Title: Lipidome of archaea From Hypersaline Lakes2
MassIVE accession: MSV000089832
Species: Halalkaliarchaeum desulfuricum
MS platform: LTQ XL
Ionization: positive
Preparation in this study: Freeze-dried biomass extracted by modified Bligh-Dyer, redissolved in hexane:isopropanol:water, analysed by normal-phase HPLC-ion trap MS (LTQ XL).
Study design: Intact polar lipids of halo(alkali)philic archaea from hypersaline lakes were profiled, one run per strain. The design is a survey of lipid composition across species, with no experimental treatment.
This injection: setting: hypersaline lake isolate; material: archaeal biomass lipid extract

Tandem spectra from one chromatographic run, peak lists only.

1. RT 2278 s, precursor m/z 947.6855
(915.936 4) / (821.576 4) / (809.885 3) / (797.572 6) / (741.560 4) / (727.501 6) / (700.832 4) / (699.846 26) / (667.496 19) / (649.418 22) / (604.384 7) / (603.329 94) / (593.285 9) / (586.456 5) / (585.393 70) / (571.306 12) / (529.232 23) / (449.358 5) / (435.499 8) / (419.394 9) / (402.449 11) / (401.414 100) / (345.403 10) / (343.385 14) / (305.124 9) / (249.068 87) / (247.309 4) / (233.203 5) / (231.127 16) / (217.077 7)

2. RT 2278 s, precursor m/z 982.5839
(966.338 12) / (965.452 30) / (964.764 52) / (963.864 34) / (948.990 33) / (947.491 41) / (945.653 100) / (928.759 23) / (927.591 74) / (886.729 7) / (871.889 7) / (816.078 9) / (769.755 13) / (754.470 8) / (735.549 8) / (734.680 6) / (679.654 11) / (663.585 7) / (656.519 18) / (611.226 21) / (603.616 11) / (548.552 15) / (538.874 21) / (531.115 10) / (465.394 14) / (461.352 10) / (389.464 5) / (381.252 27) / (363.075 6) / (271.209 8) / (265.092 5) / (221.213 5)

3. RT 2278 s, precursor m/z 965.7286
(948.761 15) / (947.648 100) / (934.823 8) / (933.757 31) / (621.606 8) / (603.423 8) / (249.095 14)

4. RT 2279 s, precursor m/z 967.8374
(950.682 6) / (949.685 51) / (948.681 54) / (947.743 100) / (935.752 26) / (934.790 26) / (933.770 47) / (621.280 5) / (604.439 4) / (603.373 9) / (585.547 4) / (249.068 31) / (231.010 5)

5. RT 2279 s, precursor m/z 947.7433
(865.590 4) / (835.723 4) / (821.722 4) / (797.790 4) / (795.589 4) / (783.074 3) / (741.541 8) / (700.672 8) / (699.635 29) / (668.628 9) / (667.531 9) / (650.608 4) / (649.570 26) / (604.518 25) / (603.402 100) / (593.451 8) / (586.608 15) / (585.487 70) / (572.774 4) / (571.501 11) / (530.368 4) / (529.222 26) / (449.487 9) / (435.333 7) / (403.422 5) / (401.486 98) / (305.099 14) / (250.187 3) / (249.023 80) / (245.245 5) / (243.292 4) / (230.989 17) / (229.122 4) / (217.050 9) / (203.258 3)

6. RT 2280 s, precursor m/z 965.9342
(948.674 26) / (947.608 100) / (934.798 10) / (933.709 48) / (621.373 6) / (603.390 8) / (585.463 3) / (249.008 19) / (231.091 3)

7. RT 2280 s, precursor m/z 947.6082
(891.851 4) / (797.421 5) / (741.500 6) / (727.454 5) / (700.832 4) / (699.896 25) / (667.534 6) / (650.562 4) / (649.567 24) / (604.567 7) / (603.432 74) / (601.457 7) / (593.339 10) / (586.496 4) / (585.499 59) / (571.495 9) / (529.295 18) / (449.536 4) / (435.479 10) / (401.465 100) / (343.421 16) / (337.391 10) / (305.157 7) / (289.328 3) / (249.133 73) / (247.313 5) / (231.104 16) / (216.979 8)

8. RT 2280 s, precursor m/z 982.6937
(982.682 85) / (980.800 100) / (965.917 58) / (965.146 78) / (963.730 87) / (962.967 24) / (951.950 9) / (948.446 23) / (947.759 85) / (946.644 51) / (929.426 83) / (927.534 91) / (903.026 27) / (835.613 10) / (826.997 14) / (797.606 27) / (767.635 9) / (735.457 5) / (727.494 4) / (716.870 13) / (705.572 15) / (641.605 18) / (601.461 13) / (575.776 14) / (513.655 17) / (506.474 15) / (485.522 21) / (444.416 14) / (435.359 23) / (355.665 25) / (347.090 21) / (315.378 9) / (231.103 12) / (201.980 4)

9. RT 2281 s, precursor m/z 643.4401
(641.561 6) / (625.471 39) / (611.358 50) / (531.402 23) / (489.549 3) / (475.524 25) / (457.441 62) / (289.090 10) / (271.105 100) / (257.071 4) / (239.008 4) / (208.989 11) / (191.014 4)

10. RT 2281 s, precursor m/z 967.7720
(950.743 4) / (949.685 41) / (948.735 58) / (947.801 100) / (935.720 22) / (934.813 28) / (933.814 45) / (621.374 6) / (603.378 9) / (585.551 3) / (249.039 28) / (231.074 5)

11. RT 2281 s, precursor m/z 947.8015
(835.634 4) / (781.728 5) / (742.629 3) / (741.447 7) / (727.713 6) / (700.842 11) / (699.814 35) / (668.545 5) / (667.529 9) / (650.927 9) / (649.568 14) / (604.565 16) / (603.414 87) / (593.456 11) / (586.466 19) / (585.433 62) / (571.545 11) / (530.362 3) / (529.363 27) / (449.412 9) / (435.504 8) / (402.477 24) / (401.408 100) / (383.294 5) / (337.373 10) / (304.978 6) / (275.164 3) / (261.196 4) / (250.162 3) / (249.018 90) / (247.187 9) / (231.048 14) / (217.147 10)

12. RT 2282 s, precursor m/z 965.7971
(948.788 14) / (947.651 100) / (934.766 7) / (933.636 47) / (621.396 5) / (603.544 8) / (249.099 19)

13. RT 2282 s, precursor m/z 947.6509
(797.430 8) / (741.505 10) / (727.616 7) / (717.956 3) / (699.801 25) / (667.470 9) / (651.653 7) / (649.520 27) / (604.418 4) / (603.372 98) / (601.487 5) / (593.359 10) / (585.493 65) / (571.390 8) / (529.323 16) / (449.507 8) / (435.391 8) / (401.417 100) / (305.122 9) / (261.274 4) / (249.101 79) / (247.281 6) / (231.051 16) / (219.254 4) / (217.154 12)

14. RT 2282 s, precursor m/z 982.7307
(980.848 21) / (979.937 28) / (965.682 18) / (964.651 40) / (963.771 100) / (952.820 5) / (947.151 13) / (945.763 86) / (928.637 10) / (927.408 93) / (902.776 4) / (857.106 3) / (815.889 19) / (797.648 22) / (792.788 13) / (767.874 14) / (752.649 24) / (751.776 39) / (734.987 9) / (678.055 17) / (676.883 6) / (641.635 35) / (604.477 16) / (603.361 7) / (575.053 6) / (574.289 21) / (571.561 7) / (522.590 8) / (487.594 5) / (400.259 5) / (363.299 13) / (330.954 4) / (312.095 4) / (271.058 15) / (221.205 11)

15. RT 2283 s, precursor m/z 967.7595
(950.690 3) / (949.727 45) / (948.750 61) / (947.718 100) / (935.803 22) / (934.813 29) / (933.671 46) / (621.440 6) / (603.439 8) / (589.442 3) / (585.356 4) / (249.110 30) / (231.082 4)

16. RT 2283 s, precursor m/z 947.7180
(835.539 6) / (797.495 3) / (741.605 4) / (727.407 4) / (700.912 11) / (699.864 37) / (667.419 11) / (651.539 4) / (650.590 4) / (649.460 21) / (635.370 4) / (604.294 18) / (603.372 88) / (601.473 3) / (593.487 6) / (586.459 21) / (585.373 72) / (572.552 3) / (571.310 15) / (530.585 5) / (529.491 24) / (449.353 11) / (435.502 11) / (420.489 3) / (419.447 10) / (345.381 16) / (305.169 11) / (291.130 3) / (261.295 5) / (249.071 100) / (233.210 7) / (231.041 15) / (219.128 4) / (217.017 8)

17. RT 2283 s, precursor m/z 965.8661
(948.758 17) / (947.786 100) / (947.119 21) / (945.824 5) / (934.753 9) / (933.763 48) / (931.715 7) / (667.592 4) / (621.397 7) / (603.420 6) / (249.135 15)

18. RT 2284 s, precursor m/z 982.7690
(966.759 41) / (965.763 59) / (964.821 41) / (963.984 17) / (963.345 35) / (951.814 10) / (947.801 27) / (946.691 15) / (945.520 23) / (929.549 26) / (928.722 21) / (927.693 100) / (857.104 21) / (835.715 13) / (832.829 8) / (825.736 11) / (815.652 33) / (814.741 7) / (803.694 23) / (749.566 24) / (736.653 8) / (735.810 7) / (733.965 22) / (705.656 8) / (672.941 19) / (661.762 7) / (651.771 14) / (641.583 57) / (529.595 27) / (528.987 19) / (521.362 18) / (443.375 9) / (363.233 9) / (330.982 21) / (289.063 14) / (239.032 20)

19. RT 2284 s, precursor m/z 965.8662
(948.747 17) / (947.682 100) / (934.829 9) / (933.659 46) / (797.734 3) / (621.444 5) / (603.406 7) / (249.093 17)

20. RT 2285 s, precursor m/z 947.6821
(891.592 4) / (821.473 5) / (797.495 7) / (741.550 7) / (727.433 5) / (700.856 6) / (699.821 39) / (669.516 5) / (667.460 19) / (651.573 4) / (649.580 37) / (604.428 4) / (603.364 100) / (601.450 6) / (593.543 7) / (586.487 12) / (585.405 67) / (571.472 13) / (529.392 23) / (449.423 11) / (435.358 10) / (402.680 10) / (345.419 16) / (342.921 4) / (305.170 10) / (291.189 3) / (289.286 4) / (249.070 96) / (243.286 5) / (231.082 21) / (217.010 9)

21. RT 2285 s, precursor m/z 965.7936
(948.708 15) / (947.759 100) / (945.693 7) / (934.927 5) / (933.769 38) / (933.027 7) / (797.840 3) / (621.482 4) / (603.406 9) / (401.483 3) / (249.016 19)

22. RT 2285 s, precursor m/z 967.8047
(949.735 41) / (948.736 62) / (947.788 100) / (935.817 20) / (934.783 26) / (933.737 46) / (621.427 5) / (603.419 9) / (249.086 29) / (231.023 4)

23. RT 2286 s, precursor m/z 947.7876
(835.490 8) / (797.563 4) / (741.451 5) / (727.563 5) / (700.878 16) / (699.868 21) / (669.307 3) / (667.356 4) / (650.528 7) / (649.405 18) / (604.435 22) / (603.328 84) / (593.563 9) / (586.492 12) / (585.382 68) / (571.404 12) / (530.533 5) / (529.440 20) / (449.390 10) / (419.455 8) / (401.468 100) / (346.416 3) / (343.416 9) / (337.418 15) / (305.153 5) / (259.207 4) / (250.104 4) / (249.032 99) / (230.975 17) / (217.053 11)

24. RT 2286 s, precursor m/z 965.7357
(948.756 14) / (947.616 100) / (945.656 5) / (934.768 6) / (933.755 42) / (933.155 7) / (621.477 5) / (603.415 9) / (249.048 17)

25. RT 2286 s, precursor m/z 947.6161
(891.668 3) / (835.681 5) / (797.552 5) / (781.591 5) / (741.638 4) / (727.491 7) / (699.692 32) / (667.382 22) / (650.852 4) / (649.533 41) / (604.501 8) / (603.366 96) / (601.446 7) / (593.510 11) / (586.413 4) / (585.537 67) / (583.566 3) / (571.489 14) / (530.323 3) / (529.444 29) / (499.556 3) / (449.394 9) / (435.483 8) / (402.696 4) / (346.326 3) / (345.395 17) / (343.389 12) / (323.139 7) / (305.174 13) / (291.218 5) / (289.305 5) / (261.293 3) / (249.071 100) / (231.041 15) / (217.071 14)

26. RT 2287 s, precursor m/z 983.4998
(981.918 23) / (968.080 7) / (966.812 26) / (965.780 100) / (964.943 72) / (963.592 14) / (953.866 14) / (953.193 8) / (951.835 6) / (947.833 17) / (946.784 35) / (945.731 16) / (930.865 9) / (929.541 14) / (928.585 67) / (917.823 10) / (817.920 29) / (816.715 12) / (816.018 13) / (811.201 6) / (799.876 8) / (717.927 7) / (716.039 10) / (707.720 14) / (706.884 9) / (705.500 43) / (642.665 14) / (641.532 72) / (622.407 6) / (621.593 10) / (570.461 6) / (444.488 6) / (399.172 6) / (363.130 7) / (270.970 8) / (265.248 6)

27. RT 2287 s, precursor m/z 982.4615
(980.932 25) / (979.815 10) / (971.234 21) / (966.811 11) / (965.889 25) / (965.013 73) / (963.687 100) / (962.091 8) / (952.012 27) / (946.707 18) / (945.707 46) / (929.872 40) / (928.476 18) / (927.670 50) / (885.409 9) / (871.703 10) / (867.951 9) / (858.242 19) / (839.583 6) / (815.835 24) / (815.001 10) / (813.903 14) / (726.876 11) / (707.752 9) / (705.495 7) / (683.309 8) / (679.477 7) / (663.197 6) / (646.638 17) / (641.379 27) / (615.478 9) / (594.909 10) / (585.793 7) / (442.468 9) / (398.357 9) / (330.910 8)

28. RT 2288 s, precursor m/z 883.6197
(653.627 5) / (604.318 7) / (603.362 25) / (586.478 10) / (585.431 59) / (571.452 6) / (530.368 12) / (529.308 81) / (435.470 8) / (357.364 8) / (355.116 4) / (339.307 8) / (337.374 40) / (249.086 100) / (231.088 15) / (217.045 4) / (193.226 3)

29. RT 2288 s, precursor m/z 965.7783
(948.753 12) / (947.723 100) / (945.742 5) / (934.736 5) / (933.806 42) / (933.182 4) / (621.386 6) / (603.436 6) / (585.505 3) / (249.011 17)

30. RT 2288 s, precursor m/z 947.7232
(891.573 4) / (835.532 3) / (797.559 3) / (741.584 7) / (727.334 5) / (699.877 20) / (667.517 20) / (651.569 3) / (649.480 20) / (604.419 5) / (603.348 88) / (601.592 11) / (593.512 9) / (586.583 4) / (585.492 62) / (583.523 4) / (571.414 6) / (529.421 18) / (449.403 11) / (435.380 11) / (419.505 9) / (402.682 10) / (401.481 100) / (345.398 7) / (305.163 11) / (275.337 3) / (249.055 77) / (231.020 13) / (217.127 9) / (215.218 5)

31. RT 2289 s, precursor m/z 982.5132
(980.732 20) / (974.322 9) / (965.883 49) / (965.112 35) / (963.825 60) / (963.217 8) / (952.796 9) / (952.130 12) / (950.803 7) / (948.577 8) / (946.781 47) / (945.682 66) / (928.946 66) / (928.285 11) / (927.523 70) / (924.020 14) / (911.886 11) / (902.068 15) / (872.094 11) / (869.327 14) / (853.745 9) / (829.782 7) / (815.660 15) / (735.927 26) / (725.875 7) / (705.484 26) / (663.443 12) / (641.509 100) / (575.408 10) / (530.118 9) / (363.047 18) / (361.330 8) / (330.904 10) / (311.216 15) / (289.291 9) / (265.032 18)

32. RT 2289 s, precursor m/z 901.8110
(884.676 45) / (883.592 100) / (870.739 18) / (869.679 44) / (249.102 21) / (231.023 3)

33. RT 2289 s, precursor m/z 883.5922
(603.333 18) / (586.549 10) / (585.481 48) / (571.603 7) / (530.434 16) / (529.461 72) / (491.538 3) / (449.469 12) / (435.467 5) / (357.432 7) / (355.032 4) / (253.251 3) / (248.975 100) / (231.097 15) / (217.089 10)

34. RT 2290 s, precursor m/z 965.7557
(948.726 11) / (947.732 100) / (945.681 6) / (934.866 5) / (933.694 45) / (797.744 3) / (621.410 7) / (603.460 7) / (249.087 17) / (231.085 3)

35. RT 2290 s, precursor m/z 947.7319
(835.859 8) / (821.576 5) / (797.542 7) / (741.639 10) / (727.497 7) / (699.830 29) / (697.866 3) / (669.547 4) / (668.406 7) / (667.411 29) / (651.533 3) / (650.542 5) / (649.464 34) / (604.447 5) / (603.408 100) / (601.409 5) / (593.561 7) / (586.496 5) / (585.467 76) / (571.465 7) / (529.440 28) / (449.432 6) / (421.492 4) / (305.142 9) / (249.037 94) / (243.261 3) / (233.297 5) / (231.006 22) / (219.242 8) / (217.053 10)

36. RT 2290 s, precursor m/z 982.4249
(979.661 28) / (965.736 62) / (964.740 80) / (963.989 93) / (962.876 14) / (960.812 24) / (951.756 6) / (946.721 55) / (945.444 48) / (932.902 9) / (929.452 10) / (928.724 94) / (927.631 100) / (885.270 14) / (815.923 28) / (797.813 8) / (777.673 14) / (751.099 14) / (746.588 11) / (735.868 9) / (732.882 10) / (725.554 20) / (705.497 57) / (675.633 7) / (664.716 6) / (641.503 94) / (639.684 17) / (617.336 12) / (531.349 7) / (521.483 13) / (455.250 9) / (398.350 10) / (369.368 6) / (355.334 11) / (337.755 11) / (331.005 17)

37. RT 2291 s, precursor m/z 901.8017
(884.681 37) / (883.697 100) / (870.834 17) / (869.722 45) / (249.031 20)

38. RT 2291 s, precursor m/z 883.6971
(653.621 4) / (603.479 20) / (586.441 11) / (585.401 79) / (571.528 5) / (530.498 8) / (529.351 94) / (491.588 3) / (449.531 12) / (435.499 5) / (357.327 7) / (249.082 100) / (231.062 18) / (217.049 4)

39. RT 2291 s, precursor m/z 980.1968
(978.521 35) / (977.843 100) / (963.590 42) / (961.894 60) / (961.004 25) / (960.014 6) / (946.916 19) / (942.848 80) / (941.966 18) / (929.832 14) / (928.544 63) / (918.061 12) / (883.706 12) / (812.060 16) / (810.865 18) / (769.511 14) / (725.017 16) / (702.667 30) / (695.759 11) / (623.090 20) / (529.251 24) / (521.662 18) / (502.826 20) / (396.134 10)

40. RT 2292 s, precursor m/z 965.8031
(948.706 12) / (947.652 100) / (945.840 7) / (934.831 5) / (933.722 45) / (621.382 8) / (603.441 8) / (585.600 3) / (249.054 18)
